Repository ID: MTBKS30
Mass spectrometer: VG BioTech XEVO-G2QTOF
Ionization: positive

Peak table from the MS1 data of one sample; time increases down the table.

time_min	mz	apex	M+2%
7.05	113.020	1.3e2	-
7.06	293.210	1.6e2	-
7.06	167.144	1.3e2	-
7.06	488.295	4.8e2	-
7.06	143.040	1.6e2	-
7.06	169.974	1.5e2	-
7.06	505.301	1.5e2	-
7.06	453.271	2.8e2	-
7.06	113.017	1.7e2	-
7.06	251.200	1.5e2	-
7.06	283.165	1.4e2	-
7.07	169.979	2.5e2	-
7.07	268.177	1.6e2	-
7.07	223.989	2.6e2	-
7.07	91.503	1.6e2	-
7.08	186.983	2.8e2	-
7.08	141.979	1.5e2	-
7.08	165.982	1.4e2	-
7.08	171.143	1.5e2	-
7.08	130.048	1.3e2	-
7.08	190.959	1.7e2	-
7.09	293.207	1.9e2	-
7.09	154.965	1.7e2	-
7.09	163.038	3.1e2	-
7.09	365.143	1.4e2	-
7.09	149.933	1.3e2	-
7.10	149.930	1.8e2	-
7.10	211.170	1.7e2	-
7.10	112.519	2.2e2	-
7.10	183.139	1.8e2	-
7.11	188.958	1.8e2	-
7.11	128.952	2.4e2	-
7.11	147.931	2.0e2	-
7.11	143.039	1.7e2	-
7.11	163.044	1.6e2	-
7.12	169.982	1.5e2	-
7.12	527.239	1.4e2	-
7.12	140.996	1.3e2	-
7.12	267.175	4.6e2	-
7.12	471.271	3.6e2	-
7.12	487.271	1.7e2	-
7.12	171.152	1.4e2	-
7.12	514.317	1.3e2	-
7.13	532.332	1.8e2	-
7.13	148.060	1.7e2	-
7.14	436.250	1.4e2	-
7.14	255.156	1.8e2	-
7.15	169.976	2.4e2	-
7.15	130.013	1.5e2	-
7.15	451.255	1.4e2	-
7.15	149.133	1.5e2	-
7.15	293.212	1.4e2	-
7.16	130.050	1.7e2	-
7.18	102.011	2.4e2	-
7.18	509.232	2.4e2	-
7.18	91.504	2.2e2	-
7.18	102.033	2.1e2	-
7.18	284.614	1.9e2	-
7.18	90.503	1.8e2	-
7.18	94.045	1.6e2	-
7.18	156.989	1.5e2	-
7.18	125.095	1.5e2	-
7.18	171.147	1.4e2	-
7.18	527.238	5.3e2	-
7.18	111.521	4.0e2	-
7.18	265.156	2.9e2	-
7.18	163.041	1.8e2	-
7.18	195.995	1.7e2	-
7.18	183.136	1.4e2	-
7.19	488.304	2.3e2	-
7.19	419.262	1.8e2	-
7.19	199.165	1.8e2	-
7.19	130.009	2.8e2	-
7.19	153.128	1.7e2	-
7.19	185.156	1.7e2	-
7.19	454.278	1.6e2	-
7.20	435.253	4.4e2	-
7.20	139.988	3.2e2	-
7.20	199.169	2.0e2	-
7.20	507.304	1.6e2	-
7.20	417.242	1.4e2	-
7.20	488.297	3.2e2	-
7.20	167.142	2.0e2	-
7.21	141.983	1.7e2	-
7.21	435.247	3.7e2	-
7.23	163.042	1.6e2	-
7.23	149.934	1.6e2	-
7.23	508.223	4.0e2	-
7.23	509.208	2.4e2	-
7.24	452.257	4.8e2	-
7.24	487.283	2.6e2	-
7.24	128.948	1.8e2	-
7.24	416.237	1.7e2	-
7.24	91.505	1.4e2	-
7.25	283.174	2.0e2	-
7.25	169.978	1.9e2	-
7.25	295.206	1.9e2	-
7.25	188.956	1.7e2	-
7.25	501.308	1.6e2	-
7.26	416.230	2.2e2	-
7.26	195.993	1.6e2	-
7.27	90.510	1.6e2	-
7.27	455.273	1.6e2	-
7.27	438.267	1.4e2	-
7.28	490.309	1.3e2	-
7.28	112.518	2.0e2	-
7.29	113.017	2.3e2	-
7.29	267.182	1.8e2	-
7.29	190.960	1.6e2	-
7.30	148.060	1.7e2	-
7.30	204.136	1.4e2	-
7.31	184.992	1.3e2	-
7.33	139.986	2.9e2	-
7.33	199.173	2.0e2	-
7.33	89.505	1.8e2	-
7.33	228.266	1.3e2	-
7.34	110.019	2.7e2	-
7.34	143.039	1.4e2	-
7.34	186.981	2.1e2	-
7.34	295.223	1.8e2	-
7.34	195.993	1.6e2	-
7.34	213.185	1.5e2	-
7.35	131.532	2.8e2	-
7.35	169.084	2.4e2	-
7.35	163.038	2.2e2	-
7.35	185.152	1.6e2	-
7.35	283.167	1.7e2	-
7.36	197.156	1.5e2	-
7.36	253.217	2.0e2	-
7.36	469.259	1.6e2	-
7.36	91.504	1.7e2	-
7.37	90.507	2.8e2	-
7.37	149.931	2.1e2	-
7.37	190.956	1.8e2	-
7.37	199.168	2.0e2	-
7.37	128.951	1.6e2	-
7.37	154.988	1.5e2	-
7.39	153.127	2.3e2	-
7.39	223.993	1.6e2	-
7.39	181.157	1.4e2	-
7.39	188.961	1.4e2	-
7.39	169.087	1.3e2	-
7.39	265.161	1.6e2	-
7.40	454.268	2.5e2	-
7.40	534.334	1.3e2	-
7.41	527.243	3.1e2	-
7.41	417.244	1.5e2	-
7.41	182.963	1.4e2	-
7.41	293.194	4.6e2	-
7.41	471.279	2.9e2	-
7.41	186.953	2.0e2	-
7.41	285.117	2.0e2	-
7.41	171.139	1.6e2	-
7.42	284.609	2.4e2	-
7.42	169.087	2.0e2	-
7.42	91.504	2.0e2	-
7.42	253.213	1.9e2	-
7.42	471.270	3.5e2	-
7.42	110.020	2.5e2	-
7.42	285.617	1.3e2	-
7.43	113.015	2.4e2	-
7.43	294.195	2.1e2	-
7.43	110.022	1.5e2	-
7.44	131.531	1.4e2	-
7.45	261.056	2.5e2	-
7.45	128.953	2.4e2	-
7.45	453.254	3.1e2	-
7.45	150.025	3.1e2	-
7.45	190.958	2.1e2	-
7.45	509.232	2.0e2	-
7.45	516.337	1.8e2	-
7.46	223.098	4.2e2	-
7.46	488.304	2.3e2	-
7.46	147.928	1.5e2	-
7.47	111.522	3.0e2	-
7.47	130.965	1.9e2	-
7.47	181.039	1.9e2	-
7.49	113.017	2.1e2	-
7.49	163.041	1.8e2	-
7.49	140.996	1.4e2	-
7.49	102.013	1.3e2	-
7.51	186.956	1.9e2	-
7.51	387.179	1.7e2	-
7.51	182.986	1.4e2	-
7.52	387.188	2.6e2	-
7.52	149.934	1.4e2	-
7.52	171.136	1.4e2	-
7.53	453.265	1.5e2	-
7.53	190.955	1.3e2	-
7.54	186.981	1.9e2	-
7.54	169.082	1.5e2	-
7.54	141.983	1.5e2	-
7.55	169.976	2.3e2	-
7.55	131.534	2.1e2	-
7.55	251.201	1.5e2	-
7.55	153.130	1.7e2	-
7.55	471.277	1.5e2	-
7.56	130.007	2.7e2	-
7.56	149.928	1.7e2	-
7.56	111.519	3.5e2	-
7.56	295.230	2.1e2	-
7.56	186.958	2.0e2	-
7.56	156.990	2.7e2	-
7.57	435.261	2.4e2	-
7.57	186.985	2.0e2	-
7.57	148.061	1.4e2	-
7.57	453.259	1.4e2	-
7.57	316.283	5.0e2	-
7.57	147.931	2.0e2	-
7.57	149.931	1.9e2	-
7.57	281.244	1.6e2	-
7.57	311.224	1.3e2	-
7.58	169.087	2.5e2	-
7.58	498.265	2.0e2	-
7.58	269.210	1.7e2	-
7.58	267.170	1.4e2	-
7.58	479.255	1.7e2	-
7.58	153.126	2.0e2	-
7.58	532.306	1.9e2	-
7.58	141.980	1.7e2	-
7.59	169.083	1.4e2	-
7.59	496.275	4.5e2	-
7.59	139.990	3.4e2	-
7.59	223.990	1.8e2	-
7.59	151.035	1.6e2	-
7.59	177.054	1.5e2	-
7.60	153.129	2.2e2	-
7.60	169.976	2.1e2	-
7.60	498.274	3.7e2	-
7.60	141.984	1.4e2	-
7.60	297.241	1.4e2	-
7.62	163.040	3.4e2	-
7.62	143.039	2.3e2	-
7.62	91.503	2.0e2	-
7.63	184.989	3.1e2	-
7.66	111.521	4.4e2	-
7.66	130.046	1.4e2	-
7.66	435.245	3.5e2	-
7.66	188.959	2.5e2	-
7.66	153.121	1.9e2	-
7.67	488.297	3.5e2	-
7.67	163.038	2.6e2	-
7.67	190.954	2.0e2	-
7.67	197.153	1.4e2	-
7.67	509.228	2.5e2	-
7.67	188.954	2.2e2	-
7.67	94.044	2.1e2	-
7.67	190.959	1.8e2	-
7.67	417.247	1.6e2	-
7.67	225.186	1.5e2	-
7.67	181.159	1.4e2	-
7.68	112.518	3.0e2	-
7.68	154.990	1.6e2	-
7.68	147.935	1.4e2	-
7.68	130.965	1.4e2	-
7.68	186.953	1.4e2	-
7.68	114.017	1.3e2	-
7.68	179.107	1.3e2	-
7.69	281.247	2.0e2	-
7.69	169.976	2.1e2	-
7.69	169.083	1.4e2	-
7.70	131.533	2.0e2	-
7.70	186.957	1.6e2	-
7.70	182.961	1.6e2	-
7.71	141.982	1.3e2	-
7.71	163.149	1.3e2	-
7.72	156.989	2.5e2	-
7.72	511.199	2.0e2	-
7.72	171.143	1.4e2	-
7.72	148.058	1.3e2	-
7.72	253.213	1.7e2	-
7.72	128.952	1.7e2	-
7.73	435.244	2.5e2	-
7.73	186.980	2.4e2	-
7.73	511.188	2.0e2	-
7.73	140.996	1.7e2	-
7.73	135.115	1.6e2	-
7.74	113.016	2.8e2	-
7.74	112.522	1.9e2	-
7.74	199.167	1.7e2	-
7.74	112.518	2.2e2	-
7.74	179.143	1.7e2	-
7.75	295.226	1.6e2	-
7.75	251.202	3.1e2	-
7.75	269.214	2.0e2	-
7.75	213.185	1.5e2	-
7.75	267.175	1.4e2	-
7.75	102.034	1.4e2	-
7.76	185.157	1.7e2	-
7.76	184.984	4.8e2	-
7.76	169.085	1.5e2	-
7.77	197.154	2.2e2	-
7.77	90.508	2.4e2	-
7.77	469.256	2.1e2	-
7.77	452.249	4.2e2	-
7.77	163.037	1.9e2	-
7.77	181.156	1.6e2	-
7.78	433.232	2.9e2	-
7.78	433.239	3.1e2	-
7.78	267.170	1.9e2	-
7.78	452.268	1.8e2	-
7.78	525.233	1.5e2	-
7.78	149.930	1.3e2	-
7.78	186.976	1.3e2	-
7.79	156.986	1.3e2	-
7.79	112.522	1.3e2	-
7.79	449.105	1.3e2	-
7.79	165.980	1.8e2	-
7.80	190.957	2.1e2	-
7.80	469.270	1.4e2	-
7.80	171.990	1.3e2	-
7.84	186.980	2.2e2	-
7.84	269.208	1.6e2	-
7.84	141.983	1.5e2	-
7.84	130.012	1.5e2	-
7.84	94.043	1.3e2	-
7.84	139.987	4.1e2	-
7.84	181.161	2.1e2	-
7.84	163.036	2.0e2	-
7.84	227.198	1.7e2	-
7.85	111.521	4.1e2	-
7.85	281.249	3.2e2	-
7.85	182.961	1.7e2	-
7.85	171.148	1.4e2	-
7.86	190.961	1.4e2	-
7.86	112.519	2.3e2	-
7.86	188.958	1.9e2	-
7.86	130.004	1.9e2	-
7.86	128.949	1.8e2	-
7.86	113.013	1.3e2	-
7.86	158.001	2.5e2	-
7.86	186.955	1.8e2	-
7.86	1003.560	1.7e2	-
7.87	130.965	2.3e2	-
7.87	223.990	2.2e2	-
7.87	184.988	5.0e2	-
7.87	90.505	4.9e2	-
7.87	295.229	2.4e2	-
7.87	149.932	2.1e2	-
7.88	147.932	1.9e2	-
7.88	188.954	1.4e2	-
7.89	318.301	4.3e2	-
7.89	163.039	2.6e2	-
7.89	130.050	1.4e2	-
7.89	156.992	1.9e2	-
7.90	213.184	2.2e2	-
7.90	186.984	2.2e2	-
7.90	251.197	1.7e2	-
7.90	143.038	1.4e2	-
7.90	130.968	1.3e2	-
7.90	140.997	1.3e2	-
7.91	158.002	3.1e2	-
7.91	94.044	1.5e2	-
7.92	110.020	2.6e2	-
7.92	186.977	1.4e2	-
7.93	269.210	1.6e2	-
7.93	131.533	1.5e2	-
7.93	91.503	1.7e2	-
7.94	111.523	3.1e2	-
7.94	186.954	1.9e2	-
7.95	125.095	4.3e2	-
7.95	286.194	3.3e2	-
7.95	502.314	2.5e2	-
7.95	267.039	2.0e2	-
7.95	286.182	1.7e2	-
7.95	493.247	1.4e2	-
7.96	435.252	5.0e2	-
7.96	123.080	4.9e2	-
7.96	125.098	4.8e2	-
7.96	296.125	4.6e2	-
7.96	417.246	4.6e2	-
7.96	258.635	2.8e2	-
7.96	297.119	2.2e2	-
7.96	147.930	1.9e2	-
7.96	153.124	1.8e2	-
7.96	555.338	1.7e2	-
7.96	274.611	1.4e2	-
8.00	296.120	4.5e2	-
8.01	130.046	1.5e2	-
8.02	158.964	3.2e2	-
8.03	281.247	3.0e2	-
8.03	502.324	2.9e2	-
8.03	213.186	2.1e2	-
8.03	435.256	1.6e2	-
8.04	437.271	3.0e2	-
8.04	223.988	2.4e2	-
8.04	186.982	3.0e2	-
8.04	148.062	1.7e2	-
8.04	437.261	1.7e2	-
8.04	227.202	1.6e2	-
8.04	157.998	1.9e2	-
8.04	251.205	1.8e2	-
8.05	181.162	1.3e2	-
8.05	111.522	3.7e2	-
8.05	140.999	1.5e2	-
8.05	188.962	1.5e2	-
8.05	182.962	1.4e2	-
8.06	186.958	1.6e2	-
8.06	171.149	1.6e2	-
8.06	148.058	1.5e2	-
